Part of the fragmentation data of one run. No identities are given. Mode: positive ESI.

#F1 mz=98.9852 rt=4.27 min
mz,intensity
98.0442,16
98.9845,100

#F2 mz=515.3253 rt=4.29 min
mz,intensity
160.1107,35
170.0628,24
171.0950,23
174.1311,21
210.1581,23
215.1362,61
229.1532,92
230.1579,28
245.1111,100
513.3009,25

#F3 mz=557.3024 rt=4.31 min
mz,intensity
86.0943,9
120.0806,7
183.1465,7
211.1562,7
245.0815,10
245.1104,100
263.1414,9
287.1717,10
342.1896,14
360.1866,30

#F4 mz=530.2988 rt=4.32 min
mz,intensity
189.1239,22
203.1383,25
229.1530,100
235.0601,28
260.1690,25
260.2111,21
300.1359,24
321.1383,22
376.2153,32
530.2937,39

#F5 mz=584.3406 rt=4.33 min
mz,intensity
215.1362,44
229.1311,26
243.1481,30
244.1262,34
342.1869,17
371.2152,20
438.2764,18
453.3087,18
566.3370,27
584.3458,100

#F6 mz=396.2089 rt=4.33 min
mz,intensity
214.0748,18
229.1531,100
240.0429,18
258.0616,43
266.1287,18
294.1282,18
325.1375,58
326.1545,28
353.1262,32
353.1504,29

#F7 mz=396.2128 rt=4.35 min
mz,intensity
141.0996,12
183.1202,13
211.1383,15
229.1545,100
230.1571,14
258.0672,20
324.2318,12
325.1386,57
326.1349,17
353.1291,43

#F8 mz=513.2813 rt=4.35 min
mz,intensity
97.0641,29
151.0189,27
209.0860,25
229.1570,44
245.1123,100
252.0807,27
255.1083,34
278.0663,27
366.2068,25
453.2427,25

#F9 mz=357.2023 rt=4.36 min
mz,intensity
156.0616,18
167.0563,16
185.0711,37
195.0518,19
211.1102,16
214.1150,17
247.1219,16
264.1131,21
310.1129,100
338.1133,58

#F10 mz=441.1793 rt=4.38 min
mz,intensity
167.0583,14
229.1615,8
247.1651,9
248.1166,11
266.1271,100
267.1335,20
294.1188,26
308.1313,8
326.2130,9
441.1780,23

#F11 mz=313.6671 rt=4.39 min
mz,intensity
116.0696,97
117.0742,8
188.0432,27
206.0557,25
211.1444,10
231.1246,24
273.1345,100
274.1318,14
301.1291,36
302.1335,9

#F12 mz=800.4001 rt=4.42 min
mz,intensity
229.1579,17
414.1838,8
527.2686,14
572.3029,8
582.2930,7
598.3004,26
670.2855,20
687.2451,8
687.3231,19
800.3975,100

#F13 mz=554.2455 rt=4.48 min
mz,intensity
213.0610,6
229.1458,7
230.1092,9
264.1153,42
292.1059,100
293.1176,8
308.1370,14
309.1416,8
326.2103,7
360.1926,10

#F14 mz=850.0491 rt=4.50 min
mz,intensity
221.0555,19
229.1582,28
245.1089,23
248.9115,22
274.1070,21
354.1970,20
675.9809,38
807.7848,20
807.9951,100
850.0449,29

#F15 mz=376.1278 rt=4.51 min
mz,intensity
137.0788,18
167.0616,39
185.0720,63
213.0694,30
274.0988,19
311.0456,20
312.1158,20
325.1869,19
330.1154,27
376.1246,100

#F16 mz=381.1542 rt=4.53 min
mz,intensity
105.0306,37
106.0408,10
181.0939,9
204.0505,8
229.1530,13
231.1203,14
241.1230,8
273.0671,9
316.1590,9
381.1545,100

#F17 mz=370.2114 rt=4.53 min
mz,intensity
160.0515,14
178.0488,7
183.1449,9
188.0436,20
206.0522,17
229.1561,67
230.1475,15
273.1338,100
274.1358,27
301.1306,48

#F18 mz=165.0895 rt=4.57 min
mz,intensity
120.0814,100
124.0822,63

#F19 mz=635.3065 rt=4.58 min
mz,intensity
233.1311,16
261.1283,18
347.1700,10
357.1799,100
358.1870,15
376.2007,10
423.1082,10
520.2471,35
521.2484,20
635.3037,29

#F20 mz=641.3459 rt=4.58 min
mz,intensity
227.1029,22
229.1262,18
229.1458,28
263.1382,16
328.1989,23
344.1795,100
345.1852,24
455.2672,18
494.2507,15
641.3380,24

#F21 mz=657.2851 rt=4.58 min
mz,intensity
183.1517,10
229.1203,14
301.1479,9
344.1630,11
404.2274,9
523.1834,9
538.2542,9
596.2538,13
655.2720,100
657.2912,74

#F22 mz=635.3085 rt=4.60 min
mz,intensity
116.0623,21
187.1010,21
229.1089,23
233.1295,45
245.1099,21
341.0959,19
357.1777,100
376.1786,32
520.2471,36
635.3130,24

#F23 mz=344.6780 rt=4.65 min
mz,intensity
86.0967,28
116.0731,38
222.0531,44
223.1733,26
229.1617,45
240.0610,26
241.0788,32
268.0702,36
335.1464,100
336.1442,29

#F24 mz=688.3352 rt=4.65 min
mz,intensity
183.1502,28
211.1438,57
240.0751,46
263.1461,17
268.0668,41
326.2115,65
335.1512,100
336.1483,17
363.1465,38
573.2813,39

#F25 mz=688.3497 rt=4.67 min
mz,intensity
183.1136,20
211.1445,31
229.1351,21
229.1578,32
240.0825,26
268.0668,20
279.0849,22
326.2116,65
335.1580,100
363.1438,68

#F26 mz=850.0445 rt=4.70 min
mz,intensity
216.9545,19
232.9244,24
239.1553,38
344.1826,24
360.1889,23
478.8374,22
510.2189,23
807.9951,100
809.0042,27
850.0329,20

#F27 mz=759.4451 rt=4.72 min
mz,intensity
160.1095,29
177.1606,19
217.1349,24
259.1795,26
280.1743,21
287.1842,26
344.1808,38
473.2742,100
474.2762,48
759.4399,85

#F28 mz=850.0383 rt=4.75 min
mz,intensity
212.9248,23
227.9143,24
291.1221,17
319.9478,18
368.9819,20
429.9394,17
530.4913,22
675.9667,30
808.0034,100
850.0380,40

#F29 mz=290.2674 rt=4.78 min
mz,intensity
86.0953,58
100.9903,67
111.0748,58
180.0649,58
194.9297,74
223.1354,62
229.1960,69
232.0531,55
242.2457,100
288.1129,55

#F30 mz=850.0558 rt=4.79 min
mz,intensity
230.1174,20
241.9185,16
251.1154,22
442.1081,18
471.9557,17
543.9543,18
675.9817,25
743.6721,19
807.9990,100
809.0128,27

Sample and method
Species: Staphylococcus epidermidis
Acquired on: maXis
Medium: Tryptic Soy Broth
Setting: healthy human skin isolate
Extract: methanol
Material: bacterial culture supernatant extract
Study: Staphylococcus healthy skin isolates
